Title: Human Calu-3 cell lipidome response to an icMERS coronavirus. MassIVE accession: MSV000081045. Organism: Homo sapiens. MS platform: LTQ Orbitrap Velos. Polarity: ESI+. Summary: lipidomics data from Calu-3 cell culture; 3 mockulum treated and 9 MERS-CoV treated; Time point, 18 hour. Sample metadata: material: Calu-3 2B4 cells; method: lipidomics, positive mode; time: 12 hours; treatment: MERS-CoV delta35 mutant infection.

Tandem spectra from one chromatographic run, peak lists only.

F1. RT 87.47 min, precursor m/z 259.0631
S (over 30%): 216.9720; 241.0829; 156.8841; 199.0386; 240.0974 | M (10 to 30%): 242.0520; 198.1021; 177.1010; 114.8762; 215.0750 | W (up to 10%): 185.1367; 183.9632; 173.0477; 216.2029; 203.1682; 231.1653; 223.2747; 111.0114; 143.0123; 135.0652; 138.0980; 123.0678

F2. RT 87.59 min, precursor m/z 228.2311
S (over 30%): 210.1363; 211.0806; 167.9845; 128.0146; 170.0498; 186.9876 | M (10 to 30%): 186.0376; 182.1213; 193.1300; 114.0577 | W (up to 10%): 164.9724; 192.1655; 156.1095; 116.0847; 99.0733; 171.1743; 185.1512; 169.0285; 102.1357; 88.0370; 117.0301; 82.9076

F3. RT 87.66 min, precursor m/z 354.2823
S (over 30%): 103.0116; 175.0770; 337.2471 | M (10 to 30%): 336.3364 | W (up to 10%): 295.1982; 269.0077; 294.2074; 296.2033; 280.2039; 272.0909; 297.2065; 312.2159; 222.1319; 267.3311; 319.2703; 313.1030; 293.3450; 291.2443; 180.0796; 197.2190; 335.3681; 183.0770

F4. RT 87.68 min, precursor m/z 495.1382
S (over 30%): 259.0000; 439.2256 | M (10 to 30%): 477.3887; 435.0670; 413.2607 | W (up to 10%): 476.5315; 383.0839; 437.2839; 407.2953; 478.3317; 409.8907; 459.4092; 421.3560; 436.2308; 433.3652; 451.2779; 412.1693; 486.2605; 311.2841; 250.9352; 450.3050; 291.1935

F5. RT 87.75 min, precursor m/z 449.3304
S (over 30%): 179.0267; 149.0236; 389.2314; 266.9875; 109.1003; 431.3903; 187.0627; 382.4472; 431.7137; 123.1203; 316.1180; 272.8377

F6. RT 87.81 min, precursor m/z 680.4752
S (over 30%): 662.6380; 663.5375; 620.6866 | M (10 to 30%): 595.4102; 624.4930; 621.9089; 622.7075; 596.1085; 661.7631; 598.3612; 599.3215; 619.7012; 635.5058; 517.2129; 644.9979 | W (up to 10%): 603.5930; 608.5576; 623.4521; 513.3068; 594.6989; 381.3635; 443.2829

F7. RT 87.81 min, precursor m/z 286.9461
S (over 30%): 104.9918 | M (10 to 30%): 177.0669 | W (up to 10%): 205.0453; 160.9762; 224.9657; 213.1082; 162.9692; 219.9057; 188.1592; 269.9907; 161.1144; 196.9186

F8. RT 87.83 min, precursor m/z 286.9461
S (over 30%): 104.9156 | M (10 to 30%): 269.2502; 227.1247; 228.9850; 205.0085 | W (up to 10%): 245.1856; 177.1413; 243.1332; 268.1814; 241.1450; 244.1622; 213.1927; 270.1341; 242.2482; 231.1259; 201.0331; 223.1316; 113.1066; 175.2056; 224.9470; 228.1333; 254.8462

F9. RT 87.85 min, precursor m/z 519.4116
S (over 30%): 501.4374; 459.2773; 461.2912 | M (10 to 30%): 437.1744; 502.4759; 445.3782; 434.2195 | W (up to 10%): 483.3297; 457.6674; 435.2691; 460.0775; 193.0313; 476.4483; 474.3900; 462.1405; 405.3810; 361.2636; 403.3569; 387.3489; 431.2820; 253.1790; 484.3568

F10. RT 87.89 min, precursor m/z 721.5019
S (over 30%): 703.6601; 661.7530; 663.4962; 704.6187; 702.8383; 660.8973; 639.1898 | M (10 to 30%): 184.0645; 685.6263; 677.3742; 636.3935; 465.3579; 558.1163; 519.6676; 645.6116; 662.5491; 537.6788; 185.0410; 549.5013; 618.6792; 633.4924 | W (up to 10%): 469.4320

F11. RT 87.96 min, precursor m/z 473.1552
S (over 30%): 195.0356; 417.2177; 361.1550 | M (10 to 30%): 237.0819; 116.9676; 305.0920 | W (up to 10%): 103.0747; 296.9413; 104.9915; 386.8457; 123.1161; 135.1155; 167.1550; 385.2112; 331.6602; 325.1638; 393.1387; 245.2560; 182.9984

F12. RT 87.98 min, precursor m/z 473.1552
S (over 30%): 237.0118; 417.2270 | M (10 to 30%): 455.3608; 415.1317; 413.1620 | W (up to 10%): 387.9958; 391.0863; 195.0290; 456.4123; 385.2170; 454.3433; 429.0786; 267.1127; 399.3235; 431.2470; 287.0452; 388.9471; 311.2742; 367.0214; 411.3610; 464.6843; 437.3074

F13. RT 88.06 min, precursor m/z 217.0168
S (over 30%): 157.0848; 172.9908; 155.0436 | M (10 to 30%): 199.0609; 174.9628; 198.2269; 157.9526 | W (up to 10%): 161.1588; 129.0479; 200.0725; 189.1628; 110.9176; 174.0086; 159.0942; 175.8423; 115.0566; 113.9965; 147.0838; 132.0182; 180.1794; 138.8727; 143.0465

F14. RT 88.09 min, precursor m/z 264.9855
S (over 30%): 222.9760; 264.9861; 223.9775 | W (up to 10%): 221.9921; 247.2412; 224.9777; 247.9715; 135.1164; 97.1005; 95.0849; 251.9825; 109.1007; 111.1161; 205.9733; 149.1324; 121.1007; 241.9861; 111.0800

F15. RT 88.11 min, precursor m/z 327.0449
S (over 30%): 266.9859; 224.9781; 223.9940 | M (10 to 30%): 267.0105; 249.9734; 98.9836 | W (up to 10%): 266.0047; 233.0356; 267.9925; 163.0338; 153.0693; 245.1481; 215.0245; 229.1000; 197.0782; 195.0985; 251.0466; 162.9977; 174.9916; 253.1416; 267.0597; 133.0851

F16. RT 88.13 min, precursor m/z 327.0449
S (over 30%): 266.9612 | M (10 to 30%): 250.9299; 309.1973; 245.0255; 197.0531 | W (up to 10%): 308.3020; 285.2624; 253.1415; 136.9893; 133.0427; 269.0987; 177.1007; 291.2552; 183.1578; 123.0461; 310.2466; 239.1557; 281.1116; 195.1267; 221.1692; 318.2516; 268.2218

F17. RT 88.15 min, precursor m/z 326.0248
S (over 30%): 266.0219; 308.2473 | M (10 to 30%): 267.0612; 307.2407; 309.2898 | W (up to 10%): 284.1345; 265.1941; 268.2588; 290.3432; 291.2901; 264.2994; 237.2175; 289.3080; 181.1180; 238.1503; 241.1432; 193.1643; 283.1902; 298.3507; 281.2725; 279.3331; 251.2352

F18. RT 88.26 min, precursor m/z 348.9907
S (over 30%): 331.2677 | M (10 to 30%): 267.0178; 291.1812; 289.1912; 330.3347; 303.2585; 332.2490; 307.3571; 186.9580 | W (up to 10%): 163.1615; 251.2023; 340.8228; 313.3244; 261.3011; 287.3079; 247.1596; 265.3342; 209.2132; 277.1164; 339.9524; 177.1216; 149.0795

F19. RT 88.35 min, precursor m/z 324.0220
S (over 30%): 264.9862; 264.0024 | M (10 to 30%): 222.9758 | W (up to 10%): 238.9991

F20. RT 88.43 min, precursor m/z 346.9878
S (over 30%): 329.2225; 265.0387 | M (10 to 30%): 289.2165; 287.1696; 305.0677; 187.0378; 291.3026; 301.3252; 177.0598; 328.3582; 288.1841; 303.2018; 264.2922; 273.2525; 249.2349; 330.3120 | W (up to 10%): 269.3048; 218.1136; 318.2585; 304.0516; 191.2025; 286.2017

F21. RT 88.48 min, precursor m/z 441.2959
S (over 30%): 423.3453; 381.2378; 383.2374 | M (10 to 30%): 309.2222; 367.2538; 315.2338; 359.1629; 353.3141; 424.3099; 311.1450; 251.0993; 259.0919; 356.0333; 397.2236; 382.2180; 357.1416; 253.1415 | W (up to 10%): 385.1640; 399.3580; 185.0190; 393.3141; 237.1551

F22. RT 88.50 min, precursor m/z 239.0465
S (over 30%): 196.0390; 197.0402; 179.0264; 195.0355; 116.9675 | M (10 to 30%): 138.0001; 117.9708; 180.9944; 161.9999 | W (up to 10%): 182.1534; 222.1851; 134.9783; 180.0107; 196.1688; 221.2020; 164.1424; 152.8898; 156.0099; 181.0826; 138.9834; 135.9814; 179.0767

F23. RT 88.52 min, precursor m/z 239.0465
S (over 30%): 179.0117; 196.0096; 197.0335; 221.1685; 194.9997 | M (10 to 30%): 182.1317; 222.1384 | W (up to 10%): 193.1607; 178.2001; 124.0951; 133.1140; 220.1941; 203.0769; 177.2157; 181.1263; 137.0485; 138.0742; 165.1186; 123.0859; 89.0707; 151.0733; 164.1657

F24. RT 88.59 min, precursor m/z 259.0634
S (over 30%): 216.9864; 241.1310; 156.9147; 199.1366 | M (10 to 30%): 242.2622; 240.1473; 215.2159; 213.1216; 201.0851; 177.0293 | W (up to 10%): 214.2361; 203.1220; 195.2459; 217.7740; 182.0547; 173.9798; 223.2520; 136.9425; 216.0935; 175.0282; 185.0919; 231.2606

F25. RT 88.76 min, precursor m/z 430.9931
S (over 30%): 98.9837; 311.2937; 104.9919; 208.9528 | M (10 to 30%): 210.9489 | W (up to 10%): 312.2980; 320.9191; 343.0135; 184.9864; 195.0349; 186.9955; 257.9752; 342.0100; 348.2792; 228.1807; 220.8706; 104.8773; 92.1274; 150.9771; 155.9524

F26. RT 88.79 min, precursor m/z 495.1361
S (over 30%): 259.0640; 439.2018 | W (up to 10%): 383.1401; 327.0756

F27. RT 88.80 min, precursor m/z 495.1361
S (over 30%): 258.9899; 439.2022 | M (10 to 30%): 477.3470 | W (up to 10%): 435.2911; 476.4361; 413.2713; 383.0673; 437.3104; 410.0938; 459.2686; 478.4163; 407.1808; 434.4167; 436.2381; 293.2796; 309.1598; 451.2024; 453.2188; 393.3150; 311.2116; 275.2210; 333.1188

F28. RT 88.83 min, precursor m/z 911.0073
S (over 30%): 853.0129; 893.8581; 892.7661; 826.6528; 851.8073; 825.7318 | M (10 to 30%): 850.7712; 627.6770; 829.1039; 854.0117; 651.7751; 628.6583; 867.7462; 626.6127; 768.7798; 823.9257 | W (up to 10%): 657.7561; 795.7277; 629.7109; 836.6689; 811.3751; 741.5150

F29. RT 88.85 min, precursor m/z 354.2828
S (over 30%): 102.9993; 175.0399; 337.2991 | M (10 to 30%): 336.2529 | W (up to 10%): 294.1212; 296.2017; 267.0794; 295.1505; 269.1033; 272.0916; 266.1741; 280.1731; 297.1856; 235.9191; 242.1324; 223.1488; 87.0392; 290.3254; 181.0859; 308.2000; 225.1768; 197.0815

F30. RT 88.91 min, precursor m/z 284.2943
S (over 30%): 267.2246; 266.1905 | M (10 to 30%): 224.1660 | W (up to 10%): 203.0336; 248.2396; 225.1564; 242.1894; 209.1739; 238.1780; 227.0575; 152.0768; 166.0872; 226.1484; 138.9808; 122.1267; 211.0823; 193.0475; 183.0475; 123.0415; 243.0374; 210.1802; 240.1377
